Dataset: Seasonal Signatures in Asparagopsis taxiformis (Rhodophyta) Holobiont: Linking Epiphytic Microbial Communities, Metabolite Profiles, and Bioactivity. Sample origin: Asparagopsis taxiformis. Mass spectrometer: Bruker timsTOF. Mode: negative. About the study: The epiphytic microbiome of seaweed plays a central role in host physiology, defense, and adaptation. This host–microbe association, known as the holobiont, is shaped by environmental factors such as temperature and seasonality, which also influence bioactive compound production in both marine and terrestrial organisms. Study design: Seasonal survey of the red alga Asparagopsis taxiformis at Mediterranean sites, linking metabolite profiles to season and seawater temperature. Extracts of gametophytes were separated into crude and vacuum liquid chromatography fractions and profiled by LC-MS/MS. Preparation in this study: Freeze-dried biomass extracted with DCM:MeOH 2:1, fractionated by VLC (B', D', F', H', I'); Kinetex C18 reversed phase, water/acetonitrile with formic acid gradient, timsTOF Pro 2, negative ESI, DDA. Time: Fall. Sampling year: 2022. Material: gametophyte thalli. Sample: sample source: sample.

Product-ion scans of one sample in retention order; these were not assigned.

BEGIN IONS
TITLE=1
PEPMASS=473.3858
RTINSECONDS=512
126.9058 38
401.3463 33
473.3866 100
END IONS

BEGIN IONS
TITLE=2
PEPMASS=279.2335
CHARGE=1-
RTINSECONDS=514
279.2333 100
END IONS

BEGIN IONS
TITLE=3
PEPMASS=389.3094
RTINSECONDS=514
209.1549 100
END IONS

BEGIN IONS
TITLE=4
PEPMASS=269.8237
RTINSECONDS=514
269.2524 100
END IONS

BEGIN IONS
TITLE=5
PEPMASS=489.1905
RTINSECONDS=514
368.2947 98
389.2574 100
END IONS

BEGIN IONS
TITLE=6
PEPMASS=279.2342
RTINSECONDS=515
279.2344 100
END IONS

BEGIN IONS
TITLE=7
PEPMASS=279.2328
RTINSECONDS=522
279.2292 100
END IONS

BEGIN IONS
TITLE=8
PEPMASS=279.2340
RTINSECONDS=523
261.2217 43
279.2356 100
END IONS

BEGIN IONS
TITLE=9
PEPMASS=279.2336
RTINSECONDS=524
279.2357 100
END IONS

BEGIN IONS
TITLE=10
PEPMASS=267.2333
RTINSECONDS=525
267.2336 100
END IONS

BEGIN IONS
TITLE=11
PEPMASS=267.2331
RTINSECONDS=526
267.2337 100
END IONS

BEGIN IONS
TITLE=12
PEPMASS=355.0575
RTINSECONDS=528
126.9057 62
335.3097 23
353.3086 28
355.0575 100
END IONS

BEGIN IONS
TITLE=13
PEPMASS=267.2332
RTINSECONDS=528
267.2332 100
END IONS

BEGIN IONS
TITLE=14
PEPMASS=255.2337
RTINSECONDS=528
255.2342 100
END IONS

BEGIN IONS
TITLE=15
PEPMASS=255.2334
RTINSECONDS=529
255.2340 100
END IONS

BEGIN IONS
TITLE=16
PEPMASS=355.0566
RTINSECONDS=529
116.9292 31
126.9041 100
144.1458 26
309.0672 36
355.0599 87
END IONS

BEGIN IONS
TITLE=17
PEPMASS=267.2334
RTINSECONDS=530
267.2324 100
END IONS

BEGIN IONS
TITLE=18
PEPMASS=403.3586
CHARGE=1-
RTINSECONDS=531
112.9560 89
356.0588 100
END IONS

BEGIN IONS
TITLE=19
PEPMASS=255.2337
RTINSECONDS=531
255.2335 100
END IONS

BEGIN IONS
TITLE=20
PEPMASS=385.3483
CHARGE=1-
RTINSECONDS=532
385.3466 100
END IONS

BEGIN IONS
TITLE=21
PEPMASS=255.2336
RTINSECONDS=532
255.2335 100
END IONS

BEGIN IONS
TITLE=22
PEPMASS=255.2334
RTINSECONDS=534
255.2321 100
END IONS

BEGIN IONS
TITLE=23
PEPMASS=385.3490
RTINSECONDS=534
311.0406 100
END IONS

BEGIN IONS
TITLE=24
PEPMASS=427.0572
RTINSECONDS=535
126.9055 100
329.2793 12
427.0542 41
END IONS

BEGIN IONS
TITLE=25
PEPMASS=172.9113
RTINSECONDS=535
136.9371 100
END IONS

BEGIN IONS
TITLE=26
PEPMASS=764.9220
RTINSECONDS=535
126.9052 100
END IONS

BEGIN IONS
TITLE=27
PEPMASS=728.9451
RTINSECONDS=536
126.9050 100
255.2335 3
END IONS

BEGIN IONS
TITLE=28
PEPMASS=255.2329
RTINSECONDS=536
255.2315 100
END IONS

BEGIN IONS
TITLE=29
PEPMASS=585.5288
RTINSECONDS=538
255.2329 100
256.2358 16
END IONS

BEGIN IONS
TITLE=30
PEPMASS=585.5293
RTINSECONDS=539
126.9051 4
255.2332 100
256.2350 15
END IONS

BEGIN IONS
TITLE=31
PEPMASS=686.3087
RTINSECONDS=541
126.9053 100
END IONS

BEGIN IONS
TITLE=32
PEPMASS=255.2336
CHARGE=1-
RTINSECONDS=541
255.1979 1
255.2332 100
255.7128 1
END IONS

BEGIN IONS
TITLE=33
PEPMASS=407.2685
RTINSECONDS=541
255.2261 7
389.2557 100
390.2592 35
407.2692 19
END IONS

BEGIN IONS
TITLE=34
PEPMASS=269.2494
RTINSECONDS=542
269.2491 100
END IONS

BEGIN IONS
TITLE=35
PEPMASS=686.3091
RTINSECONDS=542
126.9048 100
END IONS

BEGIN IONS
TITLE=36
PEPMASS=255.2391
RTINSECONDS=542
237.2235 100
END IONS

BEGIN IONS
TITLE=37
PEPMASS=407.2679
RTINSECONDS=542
389.2555 100
390.2550 39
391.2536 13
407.2661 23
END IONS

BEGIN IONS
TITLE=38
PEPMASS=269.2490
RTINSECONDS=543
269.2477 100
END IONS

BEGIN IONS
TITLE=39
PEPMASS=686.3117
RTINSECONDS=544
126.9055 100
641.5721 32
END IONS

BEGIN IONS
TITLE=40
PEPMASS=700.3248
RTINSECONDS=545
126.9056 100
264.9930 20
312.2921 66
313.2952 41
456.2668 18
476.2729 24
517.2881 16
641.5718 46
END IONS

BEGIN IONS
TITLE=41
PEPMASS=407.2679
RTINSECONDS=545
152.9682 10
389.2560 100
390.2556 33
391.2579 6
407.2689 28
END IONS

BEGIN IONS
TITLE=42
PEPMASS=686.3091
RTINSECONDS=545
126.9063 100
641.5758 35
END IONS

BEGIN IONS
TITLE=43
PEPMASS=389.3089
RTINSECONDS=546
330.2998 100
END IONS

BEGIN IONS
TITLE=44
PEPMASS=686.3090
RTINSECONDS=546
126.9046 100
312.2923 29
END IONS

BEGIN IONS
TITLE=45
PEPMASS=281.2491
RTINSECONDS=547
281.2495 100
END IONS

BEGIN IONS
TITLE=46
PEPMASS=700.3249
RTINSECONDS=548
126.9054 63
216.9832 13
312.2904 100
313.2955 18
496.2870 9
641.5696 43
642.5742 13
END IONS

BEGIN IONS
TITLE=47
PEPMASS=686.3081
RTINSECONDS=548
126.9059 100
381.3385 27
END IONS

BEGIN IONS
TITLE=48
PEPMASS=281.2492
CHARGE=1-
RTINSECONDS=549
281.2493 100
END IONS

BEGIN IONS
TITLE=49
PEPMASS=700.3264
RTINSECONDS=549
126.9054 100
312.2888 54
313.2960 23
456.2729 17
476.2745 25
477.2869 15
496.2856 15
516.2937 19
641.5786 46
642.5720 34
END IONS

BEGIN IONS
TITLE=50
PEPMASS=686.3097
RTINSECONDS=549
116.9302 18
126.9063 100
312.2901 38
641.5686 18
END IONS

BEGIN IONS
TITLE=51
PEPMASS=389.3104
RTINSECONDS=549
175.0989 85
329.2929 100
END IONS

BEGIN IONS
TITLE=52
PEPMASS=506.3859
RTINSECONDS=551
126.9048 100
END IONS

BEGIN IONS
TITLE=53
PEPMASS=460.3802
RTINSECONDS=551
386.3541 21
412.2629 14
460.3788 100
END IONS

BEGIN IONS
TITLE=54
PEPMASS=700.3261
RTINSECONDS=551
126.9053 96
312.2911 100
313.2959 25
456.2679 23
476.2778 21
498.2828 11
516.2859 22
641.5722 42
642.5796 25
END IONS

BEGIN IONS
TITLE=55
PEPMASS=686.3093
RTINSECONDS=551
126.9054 100
312.2920 33
END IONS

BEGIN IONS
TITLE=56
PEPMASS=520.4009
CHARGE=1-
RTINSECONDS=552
126.9035 29
460.3787 100
461.3830 49
473.3847 50
END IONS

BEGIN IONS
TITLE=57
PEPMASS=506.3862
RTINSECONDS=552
118.9192 62
120.9133 100
126.9042 49
428.3964 48
END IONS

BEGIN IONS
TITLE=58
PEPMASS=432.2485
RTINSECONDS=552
325.2116 100
END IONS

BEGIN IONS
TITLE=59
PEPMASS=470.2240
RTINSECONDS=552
390.2592 68
391.2563 93
408.2659 100
409.2708 56
410.2729 50
END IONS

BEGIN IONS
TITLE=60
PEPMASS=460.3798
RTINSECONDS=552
126.9076 35
460.3778 100
END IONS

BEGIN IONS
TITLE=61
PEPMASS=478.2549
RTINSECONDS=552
124.9240 100
126.9234 72
212.0573 78
END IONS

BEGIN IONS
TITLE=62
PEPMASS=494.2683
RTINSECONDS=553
255.2343 47
363.1851 100
417.2902 35
433.2611 46
435.2965 39
END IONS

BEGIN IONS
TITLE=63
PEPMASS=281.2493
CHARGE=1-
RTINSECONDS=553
164.1397 3
281.2500 100
END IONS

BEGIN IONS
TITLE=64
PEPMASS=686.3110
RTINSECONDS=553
126.9051 100
312.2921 36
END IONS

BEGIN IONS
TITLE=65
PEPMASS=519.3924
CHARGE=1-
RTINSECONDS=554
460.3782 30
473.3828 100
474.3872 36
475.3866 31
END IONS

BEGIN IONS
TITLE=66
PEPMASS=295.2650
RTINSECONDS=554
295.2647 100
END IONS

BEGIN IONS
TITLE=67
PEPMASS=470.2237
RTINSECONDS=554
389.2486 20
390.2568 44
391.2469 43
391.2594 36
392.2528 25
407.2627 15
408.2691 100
409.2614 55
409.2781 36
END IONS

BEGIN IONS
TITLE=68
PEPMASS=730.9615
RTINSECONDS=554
126.9055 100
255.2335 3
END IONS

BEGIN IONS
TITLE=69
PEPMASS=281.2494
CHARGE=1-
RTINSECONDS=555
281.2496 100
END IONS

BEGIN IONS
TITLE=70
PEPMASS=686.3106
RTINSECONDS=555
126.9051 100
312.2888 21
END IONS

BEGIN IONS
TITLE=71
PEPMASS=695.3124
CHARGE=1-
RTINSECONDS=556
126.9053 97
695.3129 100
END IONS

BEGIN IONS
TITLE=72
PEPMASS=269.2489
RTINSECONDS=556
210.9407 21
269.2502 100
END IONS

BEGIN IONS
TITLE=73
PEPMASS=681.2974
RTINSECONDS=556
126.9042 100
681.2909 21
681.3073 18
END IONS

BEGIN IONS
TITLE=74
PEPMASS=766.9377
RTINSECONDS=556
126.9051 100
END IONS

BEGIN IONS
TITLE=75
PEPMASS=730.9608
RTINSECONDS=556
126.9050 100
255.2371 4
END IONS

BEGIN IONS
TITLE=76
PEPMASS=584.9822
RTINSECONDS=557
126.9054 59
230.8114 9
255.2327 100
340.8876 12
398.8932 11
424.9489 12
450.9469 12
452.9398 45
453.9411 14
584.9807 20
END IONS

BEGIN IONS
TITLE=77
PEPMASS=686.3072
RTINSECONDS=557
126.9052 100
312.2787 20
641.5745 26
END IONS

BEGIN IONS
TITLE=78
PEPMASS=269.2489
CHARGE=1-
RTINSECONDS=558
269.2503 100
END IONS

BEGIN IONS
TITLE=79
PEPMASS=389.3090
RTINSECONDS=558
329.2899 100
END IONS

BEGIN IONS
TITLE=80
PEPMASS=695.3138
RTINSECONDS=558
126.9060 100
695.3169 68
END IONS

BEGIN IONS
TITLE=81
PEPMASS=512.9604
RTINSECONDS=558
126.9062 100
424.9466 59
450.9450 37
END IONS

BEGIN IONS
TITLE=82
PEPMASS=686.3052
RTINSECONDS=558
112.9863 16
126.9052 100
312.2913 59
390.0429 15
516.2856 20
641.5710 21
END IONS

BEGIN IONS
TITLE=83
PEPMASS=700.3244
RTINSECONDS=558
126.9057 62
264.9931 23
304.9932 14
312.2927 100
313.2956 33
476.2805 24
496.2838 18
516.2917 14
641.5700 62
642.5811 22
643.0135 12
END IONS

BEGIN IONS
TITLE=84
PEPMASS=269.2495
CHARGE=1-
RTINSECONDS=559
230.3017 5
269.2493 100
END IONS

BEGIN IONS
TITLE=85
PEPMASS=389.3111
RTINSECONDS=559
330.2881 100
END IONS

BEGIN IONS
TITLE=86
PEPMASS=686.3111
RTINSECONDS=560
126.9053 100
END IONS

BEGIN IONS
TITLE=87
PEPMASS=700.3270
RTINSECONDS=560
126.9055 100
264.9928 19
312.2914 93
313.2951 33
476.2742 21
496.2798 12
641.5745 30
642.5738 20
END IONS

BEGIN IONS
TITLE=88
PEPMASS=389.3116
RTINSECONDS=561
329.2867 100
END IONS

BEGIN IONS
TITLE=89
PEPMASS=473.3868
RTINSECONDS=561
126.9047 18
473.3849 100
END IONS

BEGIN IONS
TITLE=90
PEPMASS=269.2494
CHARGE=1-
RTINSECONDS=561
269.2506 100
END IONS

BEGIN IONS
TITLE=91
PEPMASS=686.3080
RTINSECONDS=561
126.9059 100
641.5695 32
642.5872 26
END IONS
